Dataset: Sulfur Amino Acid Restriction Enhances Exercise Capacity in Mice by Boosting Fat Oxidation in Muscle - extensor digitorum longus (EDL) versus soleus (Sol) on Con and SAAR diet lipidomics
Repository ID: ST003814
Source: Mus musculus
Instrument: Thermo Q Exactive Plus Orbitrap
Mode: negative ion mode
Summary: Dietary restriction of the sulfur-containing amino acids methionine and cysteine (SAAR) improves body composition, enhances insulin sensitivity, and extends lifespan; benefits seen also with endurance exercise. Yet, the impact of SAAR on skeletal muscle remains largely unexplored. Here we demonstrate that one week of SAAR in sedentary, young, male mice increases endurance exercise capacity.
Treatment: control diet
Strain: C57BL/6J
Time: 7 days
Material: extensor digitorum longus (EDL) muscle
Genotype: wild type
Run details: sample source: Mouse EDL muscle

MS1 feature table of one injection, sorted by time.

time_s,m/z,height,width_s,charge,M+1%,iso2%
406,659.287,1.5e5,11,-,-,-
406,439.234,1.1e5,42,-,-,-
406,209.082,1.1e5,8,-,-,-
406,511.291,1.1e5,28,-,-,-
406,610.310,1.0e5,14,-,-,-
408,301.202,5.5e5,25,1,19,-
408,329.140,3.6e5,10,-,-,-
408,385.260,3.4e5,51,-,-,-
408,371.244,3.1e5,34,-,-,-
408,357.229,3.0e5,67,-,-,-
408,265.181,2.4e5,35,-,-,-
408,241.057,1.5e5,6,-,-,-
408,683.342,1.4e5,28,-,-,-
408,347.144,1.4e5,7,-,-,-
408,723.345,1.3e5,17,-,-,-
408,719.386,1.1e5,48,-,-,-
408,585.328,1.0e5,20,-,-,-
409,311.151,5.1e5,17,-,-,-
409,349.130,3.0e5,8,-,-,-
409,439.271,2.2e5,41,-,-,-
409,517.302,2.1e5,65,-,-,-
409,240.059,2.0e5,7,-,-,-
409,425.255,1.5e5,48,-,-,-
409,554.247,1.3e5,7,-,-,-
409,957.492,1.2e5,17,-,-,-
409,487.292,1.2e5,46,-,-,-
409,795.440,1.2e5,23,-,-,-
409,391.213,9.9e4,59,-,-,-
409,331.156,9.9e4,20,-,-,-
410,277.181,5.9e5,11,-,-,-
410,249.186,2.6e5,10,-,-,-
410,427.271,2.4e5,52,-,-,-
410,391.175,1.9e5,11,-,-,-
410,724.343,1.2e5,56,-,-,-
410,867.461,1.2e5,23,-,-,-
410,575.344,1.1e5,17,-,-,-
410,445.282,1.0e5,27,-,-,-
410,273.150,9.1e4,28,-,-,-
412,315.218,5.4e5,16,1,18,-
412,375.181,4.3e5,28,1,23,-
412,277.145,4.3e5,30,-,-,-
412,719.347,3.1e5,14,1,54,-
412,369.229,3.0e5,58,-,-,-
412,883.455,1.7e5,32,-,-,-
412,513.307,1.4e5,62,-,-,-
412,333.171,1.3e5,55,-,-,-
412,459.297,1.0e5,37,-,-,-
412,621.349,9.5e4,14,-,-,-
413,471.297,2.0e5,55,-,-,-
413,231.176,1.7e5,20,-,-,-
413,401.255,1.6e5,76,-,-,-
413,453.286,1.5e5,49,-,-,-
413,319.155,9.5e4,49,-,-,-
413,571.349,8.5e4,17,-,-,-
415,353.234,4.6e5,27,1,21,-
415,221.119,4.1e5,8,-,-,-
415,361.166,2.3e5,32,-,-,-
415,279.124,1.2e5,35,-,-,-
415,515.323,1.2e5,58,-,-,-
415,405.251,1.2e5,13,-,-,-
415,782.385,1.0e5,23,-,-,-
415,536.279,9.8e4,8,-,-,-
415,389.255,7.9e4,7,-,-,-
416,610.273,3.7e5,11,1,27,-
416,247.171,3.2e5,31,-,-,-
416,383.244,3.2e5,66,-,-,-
416,499.292,2.0e5,62,-,-,-
416,503.287,1.9e5,75,-,-,-
416,261.150,1.6e5,37,-,-,-
416,355.192,1.0e5,6,-,-,-
416,585.249,9.7e4,8,-,-,-
416,213.113,9.2e4,10,-,-,-
417,325.202,4.7e5,67,1,23,-
417,251.129,4.1e5,44,-,-,-
417,315.161,2.8e5,17,-,-,-
417,247.134,2.5e5,13,-,-,-
417,321.172,1.9e5,75,-,-,-
417,363.146,1.9e5,8,-,-,-
417,535.343,1.9e5,62,-,-,-
417,377.125,1.2e5,6,-,-,-
417,584.257,1.2e5,10,-,-,-
417,775.375,1.2e5,24,-,-,-
417,460.030,9.9e4,18,-,-,-
417,787.353,8.0e4,7,-,-,-
419,367.249,3.9e5,27,-,-,-
419,239.165,3.4e5,32,-,-,-
419,809.418,1.5e5,47,1,49,-
419,501.206,1.1e5,8,-,-,-
419,629.355,8.8e4,13,-,-,-
419,295.138,8.6e4,15,-,-,-
419,796.403,7.9e4,10,-,-,-
419,851.428,7.9e4,18,-,-,-
420,617.355,8.7e4,7,-,-,-
420,398.263,8.0e4,27,-,-,-
422,347.187,4.8e5,32,1,25,-
422,399.275,3.9e5,37,1,27,-
422,321.132,3.9e5,10,-,-,-
422,365.234,1.8e5,62,-,-,-
423,441.286,4.5e5,24,1,28,-
423,425.291,2.9e5,60,-,-,-
423,501.308,1.6e5,61,-,-,-
423,423.276,1.5e5,53,-,-,-
423,467.265,1.1e5,31,-,-,-
423,738.360,8.4e4,8,-,-,-
423,515.360,7.6e4,42,-,-,-
424,397.260,3.5e5,49,-,-,-
424,395.208,2.2e5,11,-,-,-
424,495.260,1.5e5,11,-,-,-
424,529.339,9.4e4,14,-,-,-
424,293.335,8.9e4,8,-,-,-
424,511.254,8.1e4,13,-,-,-
424,241.217,6.7e4,7,-,-,-
426,335.187,3.6e5,30,1,19,-
426,331.249,1.8e5,20,-,-,-
426,543.354,1.0e5,51,-,-,-
426,495.296,1.0e5,46,-,-,-
427,500.058,2.1e5,11,-,-,-
427,261.113,2.1e5,10,-,-,-
427,497.313,1.8e5,49,-,-,-
427,429.286,1.8e5,52,-,-,-
427,467.302,1.6e5,58,-,-,-
427,339.145,1.5e5,25,-,-,-
427,287.129,1.5e5,11,-,-,-
427,835.431,1.4e5,15,-,-,-
427,525.306,1.1e5,21,-,-,-
427,343.155,9.9e4,21,-,-,-
427,585.365,7.8e4,31,-,-,-
427,431.301,7.0e4,10,-,-,-
429,220.147,5.3e5,18,-,-,-
429,417.226,5.1e5,11,1,29,-
429,309.153,4.1e5,11,-,-,-
429,235.134,3.6e5,32,-,-,-
429,235.170,2.9e5,17,-,-,-
429,283.138,2.7e5,20,-,-,-
429,389.161,2.4e5,10,-,-,-
429,431.221,2.3e5,8,-,-,-
429,559.331,2.1e5,8,-,-,-
429,329.153,2.0e5,13,-,-,-
429,343.260,1.8e5,11,-,-,-
429,323.107,1.6e5,11,-,-,-
429,303.160,1.5e5,20,-,-,-
429,201.150,1.4e5,45,-,-,-
429,629.408,1.3e5,7,-,-,-
429,373.260,1.2e5,32,-,-,-
429,387.276,1.2e5,46,-,-,-
429,305.140,1.2e5,60,-,-,-
429,356.171,1.0e5,8,-,-,-
429,555.317,9.6e4,49,-,-,-
429,345.228,9.5e4,17,-,-,-
429,361.203,8.9e4,48,-,-,-
430,291.160,5.9e5,14,1,19,-
430,347.151,4.2e5,13,-,-,-
430,455.302,2.7e5,38,-,-,-
430,457.200,2.3e5,6,-,-,-
430,381.265,2.2e5,97,-,-,-
430,317.176,1.8e5,37,-,-,-
430,254.119,1.6e5,8,-,-,-
430,541.339,1.5e5,45,-,-,-
430,211.053,1.4e5,8,-,-,-
430,585.288,1.1e5,10,-,-,-
430,615.339,1.1e5,42,-,-,-
430,205.123,9.0e4,11,-,-,-
430,545.333,8.7e4,34,-,-,-
430,397.200,8.4e4,7,-,-,-
430,301.145,8.4e4,24,-,-,-
431,337.201,4.9e5,14,1,23,-
431,319.192,4.0e5,18,-,-,-
431,379.156,3.5e5,14,-,-,-
431,339.218,3.0e5,70,-,-,-
431,501.270,2.9e5,10,-,-,-
431,237.150,2.6e5,52,-,-,-
431,281.139,2.4e5,11,-,-,-
431,350.126,2.3e5,17,-,-,-
431,485.313,2.1e5,52,-,-,-
431,499.328,1.9e5,42,-,-,-
431,484.219,1.6e5,6,-,-,-
431,511.328,1.6e5,44,-,-,-
431,404.150,1.2e5,11,-,-,-
431,401.197,1.0e5,8,-,-,-
431,535.310,1.0e5,25,-,-,-
431,250.054,9.1e4,8,-,-,-
431,567.354,8.0e4,28,-,-,-
431,309.102,7.4e4,70,-,-,-
431,597.364,6.6e4,25,-,-,-
433,329.234,5.3e5,34,1,23,-
433,309.207,3.9e5,60,1,24,-
433,265.006,3.2e5,8,-,-,-
433,289.145,2.3e5,32,-,-,-
433,299.087,2.2e5,8,-,-,-
433,367.177,2.0e5,11,-,-,-
433,443.302,1.6e5,66,-,-,-
433,481.317,1.6e5,51,-,-,-
433,409.260,1.2e5,48,-,-,-
433,403.177,8.4e4,7,-,-,-
433,355.112,8.2e4,8,-,-,-
433,473.312,8.0e4,28,-,-,-
434,347.244,1.7e5,18,-,-,-
434,300.255,1.4e5,20,-,-,-
434,445.199,1.0e5,7,-,-,-
434,539.322,9.5e4,39,-,-,-
434,569.370,9.3e4,35,-,-,-
434,382.131,8.5e4,6,-,-,-
434,523.327,7.7e4,32,-,-,-
436,393.229,2.0e5,42,-,-,-
436,401.291,1.1e5,35,-,-,-
436,257.095,1.1e5,6,-,-,-
436,571.349,7.7e4,20,-,-,-
437,427.307,3.2e5,34,-,-,-
437,411.276,2.2e5,52,-,-,-
437,471.333,1.5e5,56,-,-,-
437,431.338,1.4e5,8,-,-,-
437,467.244,1.3e5,10,-,-,-
437,705.408,9.5e4,7,-,-,-
437,557.370,9.0e4,32,-,-,-
437,599.344,6.8e4,7,-,-,-
437,509.312,6.7e4,20,-,-,-
438,369.265,5.8e5,20,1,27,-
438,363.114,4.7e5,8,-,-,-
438,365.111,2.6e5,8,-,-,-
438,469.317,2.2e5,49,1,35,-
438,323.169,1.3e5,25,-,-,-
438,494.049,1.1e5,8,-,-,-
438,661.383,1.1e5,10,-,-,-
438,495.333,1.1e5,48,-,-,-
438,373.142,9.0e4,6,-,-,-
440,343.249,4.9e5,22,1,26,-
440,251.202,3.1e5,10,-,-,-
440,263.129,2.4e5,24,-,-,-
440,329.270,2.0e5,13,-,-,-
440,457.318,1.9e5,49,1,33,-
440,527.323,1.4e5,44,-,-,-
440,369.183,1.4e5,18,-,-,-
440,495.216,1.3e5,14,-,-,-
440,390.132,1.0e5,6,-,-,-
440,437.254,9.0e4,52,-,-,-
440,391.178,8.6e4,14,-,-,-
440,497.214,7.5e4,6,-,-,-
441,275.169,3.3e5,13,-,-,-
441,573.331,2.8e5,11,-,-,-
441,701.334,2.6e5,11,1,57,-
441,403.153,2.3e5,8,-,-,-
441,489.250,2.2e5,15,1,34,-
441,343.192,2.0e5,10,-,-,-
441,617.357,1.9e5,14,-,-,-
441,293.140,1.8e5,62,-,-,-
441,379.108,1.7e5,7,-,-,-
443,345.207,5.4e5,10,1,21,-
443,357.265,4.9e5,13,1,25,-
443,305.176,1.9e5,44,-,-,-
443,513.344,1.5e5,56,-,-,-
443,525.344,1.3e5,52,-,-,-
443,381.106,1.1e5,6,-,-,-
443,450.359,1.1e5,8,-,-,-
443,539.359,1.1e5,59,-,-,-
443,451.307,9.3e4,56,-,-,-
444,441.253,5.4e5,13,1,28,-
444,485.279,4.3e5,10,1,24,-
444,393.172,3.4e5,17,1,28,-
444,529.305,2.9e5,11,-,-,-
444,359.048,2.0e5,8,-,-,-
444,327.161,1.4e5,39,-,-,-
444,415.307,1.3e5,23,-,-,-
444,245.095,1.2e5,11,-,-,-
444,407.281,1.1e5,42,-,-,-
444,369.127,1.1e5,18,-,-,-
444,555.354,1.0e5,56,-,-,-
444,407.244,9.1e4,31,-,-,-
444,487.328,9.1e4,48,-,-,-
444,463.255,7.9e4,8,-,-,-
444,350.242,7.7e4,13,-,-,-
444,479.301,7.4e4,37,-,-,-
444,501.344,7.2e4,27,-,-,-
446,413.291,5.4e5,17,1,28,-
446,343.213,3.1e5,93,-,-,-
446,307.192,3.1e5,53,-,-,-
446,299.027,3.1e5,8,-,-,-
446,314.078,2.5e5,7,-,-,-
446,503.230,1.8e5,13,-,-,-
446,234.126,1.5e5,6,-,-,-
446,527.359,1.4e5,53,-,-,-
446,419.243,1.3e5,22,-,-,-
446,475.174,8.5e4,7,-,-,-
446,494.030,8.0e4,10,-,-,-
446,492.034,7.2e4,7,-,-,-
446,465.286,7.0e4,27,-,-,-
447,298.046,1.6e5,10,-,-,-
447,315.075,1.6e5,8,-,-,-
447,299.044,1.5e5,7,-,-,-
447,401.231,1.2e5,8,-,-,-
447,396.146,9.0e4,15,-,-,-
447,287.202,8.1e4,14,-,-,-
447,219.139,7.7e4,42,-,-,-
447,433.236,7.6e4,10,-,-,-
447,373.214,7.3e4,14,-,-,-
448,459.231,3.7e5,18,-,-,-
448,409.296,3.2e5,25,1,28,-
448,441.322,2.8e5,44,-,-,-
448,391.286,1.4e5,10,-,-,-
448,485.349,1.3e5,52,-,-,-
448,413.195,7.8e4,11,-,-,-
448,506.204,7.5e4,11,-,-,-
448,585.402,7.0e4,24,-,-,-
448,205.160,6.4e4,11,-,-,-
450,329.176,4.4e5,21,1,24,-
450,761.392,2.8e5,11,1,49,-
450,337.166,1.1e5,11,-,-,-
450,464.183,1.0e5,8,-,-,-
450,498.344,1.0e5,8,-,-,-
451,232.111,4.2e5,10,-,-,-
451,233.119,3.0e5,13,-,-,-
451,273.150,2.2e5,10,-,-,-
451,343.156,2.1e5,8,-,-,-
451,341.213,1.7e5,10,-,-,-
451,205.123,7.3e4,10,-,-,-
451,223.170,7.1e4,8,-,-,-
453,483.333,3.4e5,21,1,35,-
453,446.276,1.3e5,14,-,-,-
453,232.098,1.1e5,8,-,-,-
453,277.218,1.1e5,15,-,-,-
453,519.296,1.1e5,14,-,-,-
453,283.171,1.0e5,14,-,-,-
453,599.381,7.0e4,15,-,-,-
454,343.228,5.4e5,10,1,24,-
454,231.139,5.3e5,8,1,18,-
454,215.165,3.6e5,17,-,-,-
454,281.212,2.4e5,28,1,23,-
454,474.343,1.8e5,8,-,-,-
454,434.144,1.7e5,25,-,-,-
454,210.077,1.1e5,21,-,-,-
454,222.077,1.1e5,18,-,-,-
454,460.234,1.0e5,27,-,-,-
454,429.322,1.0e5,20,-,-,-
454,465.322,1.0e5,49,-,-,-
454,451.270,9.6e4,35,-,-,-
454,403.225,7.2e4,7,-,-,-
455,323.189,5.0e5,20,-,-,-
455,475.262,4.9e5,11,1,28,-
455,439.307,2.6e5,44,1,28,-
455,265.181,2.4e5,31,-,-,-
455,297.127,1.7e5,8,-,-,-
455,423.312,1.7e5,28,-,-,-
455,395.280,1.6e5,52,-,-,-
455,287.166,1.6e5,35,-,-,-
455,309.150,1.5e5,10,-,-,-
455,337.185,1.5e5,13,-,-,-
455,289.181,1.2e5,55,-,-,-
455,321.220,1.1e5,8,-,-,-
455,419.258,9.3e4,7,-,-,-
455,543.216,8.6e4,10,-,-,-
455,530.334,8.2e4,20,-,-,-
455,273.207,7.7e4,27,-,-,-
455,315.235,7.2e4,13,-,-,-
457,371.199,5.7e5,8,1,23,31
457,229.181,3.0e5,25,-,-,-
457,367.215,2.9e5,11,-,-,-
457,467.338,1.8e5,66,1,34,-
457,453.323,1.8e5,52,-,-,-
457,221.191,1.3e5,8,-,-,-
457,555.390,1.2e5,58,-,-,-
457,347.223,1.1e5,49,-,-,-
457,492.201,9.7e4,18,-,-,-
457,546.329,8.5e4,32,-,-,-
457,357.208,8.4e4,35,-,-,-
457,588.376,7.3e4,21,-,-,-
457,278.148,6.9e4,10,-,-,-
458,407.188,4.8e5,14,1,24,-
458,456.332,2.6e5,8,1,26,-
458,270.208,1.2e5,10,-,-,-
458,437.291,9.3e4,59,-,-,-
458,583.386,8.6e4,48,-,-,-
458,398.218,8.6e4,7,-,-,-
458,474.307,8.4e4,22,-,-,-
458,402.359,7.2e4,7,-,-,-
458,479.338,6.8e4,56,-,-,-
458,396.312,6.6e4,6,-,-,-
460,397.296,4.2e5,18,1,26,-
460,301.145,2.9e5,8,-,-,-
460,351.254,1.9e5,34,-,-,-
460,433.215,1.6e5,13,-,-,-
460,410.162,1.5e5,13,-,-,-
460,383.143,1.3e5,15,-,-,-
460,397.200,1.3e5,22,-,-,-
460,285.186,9.9e4,21,-,-,-
460,363.218,9.9e4,67,-,-,-
460,489.191,8.5e4,8,-,-,-
460,371.292,8.2e4,10,-,-,-
460,460.292,6.6e4,20,-,-,-
461,315.161,4.2e5,11,1,20,-
461,497.349,1.8e5,49,-,-,-
461,451.151,1.1e5,11,-,-,-
461,509.348,1.0e5,53,-,-,-
461,526.315,8.7e4,7,-,-,-
461,544.349,8.2e4,18,-,-,-
461,529.375,7.0e4,45,-,-,-
461,809.391,6.3e4,7,-,-,-
462,315.254,5.6e5,17,1,20,-
462,287.223,4.8e5,21,1,19,-
462,357.301,1.0e5,20,-,-,-
462,435.148,9.3e4,10,-,-,-
462,553.375,9.3e4,52,-,-,-
